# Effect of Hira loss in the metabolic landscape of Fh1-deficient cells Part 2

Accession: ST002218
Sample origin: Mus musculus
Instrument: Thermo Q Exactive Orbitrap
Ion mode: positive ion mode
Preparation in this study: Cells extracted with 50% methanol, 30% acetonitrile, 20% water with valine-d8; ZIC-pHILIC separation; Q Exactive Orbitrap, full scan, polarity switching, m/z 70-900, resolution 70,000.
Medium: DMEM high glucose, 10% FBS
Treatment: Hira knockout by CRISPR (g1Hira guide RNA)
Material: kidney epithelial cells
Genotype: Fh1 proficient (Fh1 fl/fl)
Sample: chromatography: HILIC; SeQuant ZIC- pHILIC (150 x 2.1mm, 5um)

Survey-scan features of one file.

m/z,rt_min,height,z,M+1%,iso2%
168.069,9.29,2.1e5,-,-,-
304.100,9.29,1.9e5,-,-,-
283.101,9.29,1.9e5,-,-,-
89.071,9.29,1.6e5,-,-,-
109.076,9.29,1.5e5,-,-,-
162.076,9.29,1.4e5,-,-,-
104.059,9.29,1.1e5,-,-,-
190.049,9.29,1.1e5,-,-,-
194.117,9.31,1.2e6,-,-,-
391.101,9.31,5.8e5,-,-,-
212.013,9.31,3.4e5,-,-,-
308.114,9.31,3.1e5,-,-,-
439.210,9.31,3.1e5,-,-,-
212.053,9.31,1.4e5,-,-,-
335.157,9.31,1.2e5,-,-,-
332.156,9.31,1.2e5,-,-,-
438.379,9.31,1.1e5,-,-,-
151.032,9.31,1.0e5,-,-,-
339.621,9.34,4.8e5,-,-,-
487.279,9.34,2.9e5,1,17,-
369.151,9.34,2.5e5,-,-,-
154.086,9.34,1.6e5,-,-,-
210.170,9.34,1.5e5,-,-,-
445.666,9.34,1.4e5,-,-,-
424.363,9.34,1.1e5,-,-,-
120.082,9.34,1.1e5,-,-,-
152.128,9.34,1.1e5,-,-,-
247.227,9.34,1.1e5,-,-,-
474.255,9.34,9.8e4,-,-,-
212.129,9.36,3.8e5,-,-,-
404.236,9.36,3.1e5,-,-,-
120.080,9.36,2.3e5,-,-,-
235.154,9.36,2.0e5,-,-,-
176.092,9.36,1.9e5,-,-,-
245.150,9.36,1.3e5,-,-,-
281.030,9.36,1.2e5,-,-,-
227.139,9.36,1.2e5,-,-,-
438.179,9.36,1.2e5,-,-,-
371.099,9.36,1.1e5,-,-,-
171.120,9.36,1.1e5,-,-,-
